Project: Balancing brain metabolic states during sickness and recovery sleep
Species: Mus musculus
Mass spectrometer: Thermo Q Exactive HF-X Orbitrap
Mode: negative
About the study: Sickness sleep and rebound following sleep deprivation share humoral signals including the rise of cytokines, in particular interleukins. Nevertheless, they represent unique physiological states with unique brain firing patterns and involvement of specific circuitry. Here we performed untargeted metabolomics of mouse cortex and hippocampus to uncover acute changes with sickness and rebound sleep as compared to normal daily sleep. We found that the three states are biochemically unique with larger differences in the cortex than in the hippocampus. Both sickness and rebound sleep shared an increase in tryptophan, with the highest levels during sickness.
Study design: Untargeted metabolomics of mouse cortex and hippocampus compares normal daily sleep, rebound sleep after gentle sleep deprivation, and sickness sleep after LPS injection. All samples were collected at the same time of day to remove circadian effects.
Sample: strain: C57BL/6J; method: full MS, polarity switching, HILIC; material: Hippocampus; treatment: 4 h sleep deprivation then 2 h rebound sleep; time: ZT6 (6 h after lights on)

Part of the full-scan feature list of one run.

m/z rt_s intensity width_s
725.108 635 5.4e5 8
363.047 635 3.8e5 8
73.029 636 2.6e6 12
538.014 636 1.1e6 9
88.040 636 7.6e5 29
536.068 636 5.0e5 7
384.032 636 4.0e5 9
482.009 636 3.5e5 10
170.997 637 3.7e5 34
265.147 637 3.6e5 45
174.040 638 2.8e6 82
112.051 638 2.4e6 19
241.059 638 1.2e6 10
274.872 638 5.9e5 24
96.960 638 4.8e5 33
622.080 638 3.9e5 7
194.905 639 1.6e6 19
275.088 641 1.2e6 7
336.999 641 7.6e5 9
199.001 641 3.4e5 7
519.051 642 4.4e6 6
356.999 642 3.0e6 9
358.947 642 1.1e6 8
416.965 642 7.6e5 8
378.980 642 6.4e5 7
184.985 642 6.3e5 3
121.029 644 4.2e6 10
165.040 644 3.0e6 11
116.928 644 1.9e6 23
313.003 644 5.2e5 7
202.988 644 4.2e5 7
458.931 644 3.9e5 6
456.967 644 3.1e5 7
476.942 644 3.0e5 8
401.059 645 3.8e6 5
563.112 645 3.3e6 5
209.030 645 2.1e6 10
403.008 645 6.5e5 5
434.985 646 4.2e6 9
112.051 646 2.4e6 41
234.923 646 1.6e6 15
166.993 646 1.4e6 8
146.045 646 7.2e5 8
489.075 646 7.2e5 4
96.009 646 6.4e5 6
372.901 646 6.0e5 6
401.050 646 5.9e5 5
402.010 646 3.9e5 4
252.933 646 3.8e5 16
226.035 646 3.5e5 4
610.950 646 3.3e5 5
184.985 647 2.5e6 9
726.794 647 1.7e6 4
130.032 647 1.0e6 6
112.985 647 7.7e5 39
358.906 647 7.0e5 7
135.945 647 6.5e5 10
548.865 647 4.9e5 4
143.107 648 3.7e6 29
101.024 648 8.5e5 42
350.905 649 2.1e6 10
350.901 649 1.3e6 14
249.884 649 9.8e5 21
275.881 649 7.5e5 4
248.886 649 6.9e5 13
78.964 649 5.0e5 4
156.941 650 2.6e6 10
156.940 650 2.1e6 12
138.935 650 1.7e6 17
406.839 650 9.8e5 6
196.914 650 9.7e5 12
230.964 650 6.5e5 8
238.945 650 5.0e5 17
128.033 650 4.3e5 6
173.949 651 3.9e6 11
185.941 651 3.5e6 9
106.964 651 3.3e6 17
84.009 651 2.1e6 79
175.632 651 1.8e6 16
407.837 651 1.3e6 7
205.938 651 1.2e6 16
80.963 651 7.3e5 14
158.126 651 7.0e5 498
107.963 651 5.4e5 10
157.520 651 4.9e5 12
403.831 651 4.7e5 12
95.980 653 4.5e6 17
174.949 653 4.4e6 9
87.476 653 4.1e6 7
878.812 653 4.0e6 41
548.853 653 3.2e6 12
174.998 653 2.4e6 6
550.841 653 1.3e6 13
131.722 653 8.6e5 10
186.940 653 8.5e5 8
583.802 653 6.3e5 10
76.979 653 4.8e5 14
174.943 654 4.2e6 8
87.732 654 3.8e6 14
724.817 654 1.2e6 8
131.724 654 6.9e5 16
76.980 654 6.9e5 11
966.794 655 1.9e6 40
374.878 656 4.6e6 21
186.935 656 4.2e6 16
156.930 656 3.2e6 14
790.830 656 2.0e6 58
182.964 656 8.6e5 606
350.941 656 7.8e5 21
94.997 656 5.3e5 20
86.960 656 4.3e5 17
156.910 657 4.9e5 13
157.952 657 3.3e5 8
174.965 658 2.5e6 8
174.913 658 1.9e6 18
156.956 659 7.4e5 14
78.954 659 4.4e5 25
386.857 659 3.7e5 10
107.465 660 5.0e5 19
349.014 660 3.3e5 13
190.928 661 5.5e5 10
156.950 663 1.8e6 27
96.960 664 2.7e6 4
88.988 664 1.4e6 9
879.313 664 7.7e5 19
272.887 664 4.2e5 26
105.055 665 5.5e5 40
174.977 666 1.9e6 9
306.886 666 3.6e5 7
173.009 667 1.8e6 9
129.019 667 8.3e5 11
86.969 667 6.9e5 3
174.929 667 6.3e5 20
350.976 667 5.9e5 29
76.980 667 3.1e5 9
107.963 667 3.0e5 10
138.970 668 3.7e6 8
87.045 668 3.5e6 25
101.060 669 4.3e6 67
85.029 669 9.2e5 250
234.935 670 7.7e5 19
272.933 670 5.2e5 36
342.938 670 4.2e5 9
403.831 670 3.5e5 11
93.034 671 4.2e6 4
273.923 671 4.0e5 10
482.960 671 3.5e5 8
68.232 671 3.0e5 13
194.927 673 4.4e6 8
448.887 673 2.1e6 13
98.956 673 6.3e5 9
68.232 673 4.1e5 12
156.951 673 3.3e5 4
174.999 674 6.7e5 36
156.953 674 4.3e5 7
196.923 674 3.9e5 6
254.913 674 3.6e5 8
116.964 674 3.4e5 12
174.973 675 2.9e6 10
450.980 675 6.4e5 8
216.925 675 5.7e5 94
214.936 676 4.5e6 4
143.107 676 3.3e6 6
151.040 676 2.5e6 59
275.017 676 1.1e6 7
233.154 676 3.6e5 148
96.969 677 4.4e6 11
219.175 677 3.6e6 54
234.935 677 7.4e5 74
93.034 678 4.3e6 7
101.060 680 4.5e6 38
442.016 680 1.2e6 9
713.837 680 3.5e5 15
192.023 681 2.8e6 3
111.008 681 1.9e6 4
89.024 681 1.4e6 87
135.945 681 4.7e5 26
244.908 681 3.6e5 11
121.029 683 4.6e6 23
138.019 685 3.7e6 16
143.107 685 3.3e6 11
93.034 686 4.4e6 21
174.975 686 3.1e6 9
366.983 686 1.5e6 10
174.936 686 1.0e6 7
86.981 686 4.3e5 18
528.863 686 4.3e5 73
171.102 686 3.8e5 129
111.008 687 4.1e6 6
191.014 687 6.2e5 9
87.009 687 6.0e5 15
191.040 687 5.9e5 10
147.030 687 4.2e5 15
173.009 687 3.2e5 10
112.051 689 2.4e6 16
168.990 690 1.9e6 4
113.024 690 3.9e5 49
352.899 692 8.3e5 68
350.907 693 7.6e5 30
254.922 693 4.5e5 43
86.973 693 3.5e5 8
103.999 693 3.3e5 24
143.107 694 3.4e6 8
174.937 694 3.1e6 7
514.952 694 1.3e6 8
156.929 694 8.9e5 9
350.867 694 4.6e5 12
612.757 694 3.7e5 13
890.786 694 3.6e5 27
217.893 694 3.6e5 10
326.845 694 3.5e5 8
690.916 694 3.3e5 10
96.969 695 4.1e6 11
219.175 695 3.6e6 15
205.035 695 2.4e6 8
305.875 695 9.0e5 8
350.933 695 5.7e5 11
133.087 695 3.0e5 68
314.899 696 3.4e6 9
174.969 696 9.1e5 15
394.836 696 4.0e5 18
350.915 697 1.6e6 11
157.123 698 4.1e6 10
86.981 698 3.1e5 10
350.936 698 3.0e5 11
91.022 699 4.7e6 4
174.975 699 2.8e6 12
129.092 699 2.7e6 90
174.936 699 1.2e6 4
156.962 699 8.2e5 12
175.632 699 4.8e5 11
174.284 699 4.8e5 8
350.973 699 4.1e5 12
448.896 701 3.6e5 16
156.030 701 3.3e5 57
703.851 701 3.1e5 37
174.914 702 4.6e5 53
73.029 703 2.6e6 10
230.529 703 1.6e6 8
462.066 703 8.4e5 8
368.998 703 3.5e5 7
156.929 705 7.3e5 9
350.865 705 3.8e5 11
138.019 706 3.5e6 9
102.056 707 1.0e6 162
174.970 707 5.8e5 7
237.124 708 4.3e5 75
278.871 708 4.2e5 18
256.902 709 4.6e6 21
96.969 709 3.4e6 16
87.045 709 3.4e6 19
143.107 709 3.3e6 4
147.937 709 3.8e5 15
121.029 711 4.2e6 17
214.936 711 3.1e6 10
176.935 711 2.5e6 85
432.865 711 1.3e6 22
156.961 711 6.8e5 12
156.949 711 6.2e5 24
350.973 711 3.9e5 12
159.985 713 3.1e5 8
176.960 714 4.0e6 3
296.881 714 6.5e5 28
176.960 715 4.3e6 9
320.977 715 6.5e5 7
272.887 715 5.5e5 240
496.941 715 3.7e5 8
406.839 715 3.6e5 32
138.019 716 3.9e6 9
151.040 716 2.3e6 18
174.937 716 2.1e6 9
332.909 716 1.4e6 101
156.929 716 6.4e5 9
521.982 716 3.6e5 8
168.990 717 1.3e6 4
202.943 718 3.5e5 31
121.029 720 4.2e6 7
93.034 720 4.2e6 8
219.175 720 3.8e6 8
96.969 720 3.6e6 7
143.107 720 3.6e6 11
338.988 720 3.0e6 8
84.009 720 2.0e6 15
514.951 720 8.8e5 7
129.019 720 8.7e5 11
214.936 721 2.9e6 7
73.029 721 2.4e6 21
96.960 721 1.2e6 52
354.878 721 5.0e5 68
173.009 721 3.2e5 22
112.051 722 2.3e6 4
177.925 722 4.9e5 22
174.975 723 2.1e6 11
156.961 723 6.0e5 12
126.030 723 3.1e5 45
237.007 724 3.9e5 9
174.970 724 3.8e5 11
93.034 727 4.6e6 12
87.045 727 3.6e6 6
143.107 727 3.5e6 6
174.977 727 5.2e5 6
334.889 727 5.0e5 38
174.937 729 2.0e6 9
152.043 730 3.1e5 34
236.912 731 9.4e5 10
96.969 732 3.5e6 8
101.060 733 3.9e6 8
115.040 733 1.0e6 212
196.894 733 3.4e5 102
219.175 734 3.5e6 24
87.045 734 3.0e6 9
350.973 734 3.1e5 12
174.284 735 3.6e5 15
175.632 735 3.1e5 15
115.076 736 4.8e6 7
93.034 738 4.2e6 9
138.019 739 3.8e6 12
174.943 739 3.8e5 12
143.107 740 3.4e6 25
96.969 740 3.2e6 17
151.040 740 2.4e6 17
174.937 740 1.8e6 10
174.968 740 4.1e5 16
276.880 740 3.2e5 105
87.045 741 3.1e6 12
112.051 741 2.4e6 11
156.930 741 5.5e5 13
174.998 741 3.3e5 16
350.868 741 3.3e5 20
115.076 742 4.6e6 6
95.980 742 7.4e5 24
121.029 743 4.3e6 24
174.961 743 2.0e6 28
156.950 743 6.2e5 22
129.092 744 2.5e6 25
256.871 744 5.6e5 88
73.029 746 2.5e6 16
336.868 746 2.4e6 21
214.936 746 2.2e6 12
512.831 746 7.9e5 21
358.837 746 6.4e5 19
174.914 746 3.2e5 10
275.882 748 1.1e6 253
178.915 748 9.7e5 19
174.939 750 1.2e6 6
96.969 751 2.9e6 8
174.953 751 1.8e6 15
93.034 752 4.4e6 13
157.123 752 4.2e6 8
73.029 752 2.2e6 7
174.952 752 1.9e6 21
350.908 752 5.1e5 45
121.029 753 4.3e6 22
219.175 754 3.2e6 6
889.801 754 3.6e5 11
801.820 755 3.1e5 46
112.051 757 2.5e6 16
89.024 757 1.4e6 21
73.029 758 2.3e6 9
101.060 760 4.3e6 19
174.939 760 6.6e5 6
129.038 760 4.5e5 26
129.092 761 2.3e6 10
496.025 762 1.1e6 9
320.061 762 1.1e6 9
88.040 762 6.1e5 152
157.123 763 4.5e6 9
93.034 763 4.4e6 16
87.045 763 3.8e6 30
219.175 763 3.4e6 9
151.040 763 2.3e6 10
350.933 763 4.9e5 40
302.051 763 4.3e5 9
94.990 764 4.8e6 7
176.960 764 2.7e6 12
129.092 764 2.4e6 7
166.993 764 1.2e6 20
350.974 764 3.3e5 47
156.950 766 5.0e5 35
138.019 768 3.5e6 16
219.175 768 3.3e6 6
214.936 768 2.1e6 15
174.952 769 1.8e6 12
237.907 769 7.5e5 9
101.061 770 4.1e6 12
157.123 770 4.0e6 11
96.969 771 2.9e6 9
174.960 771 1.6e6 9
350.908 771 4.6e5 33
84.009 772 1.9e6 34
121.029 773 4.3e6 13
156.948 773 3.4e6 9
174.952 773 1.7e6 33
350.908 773 5.3e5 26
94.990 775 4.5e6 6
174.975 775 1.4e6 8
151.040 776 2.1e6 6
156.950 776 4.6e5 9
101.061 777 3.6e6 9
112.937 777 8.8e5 12
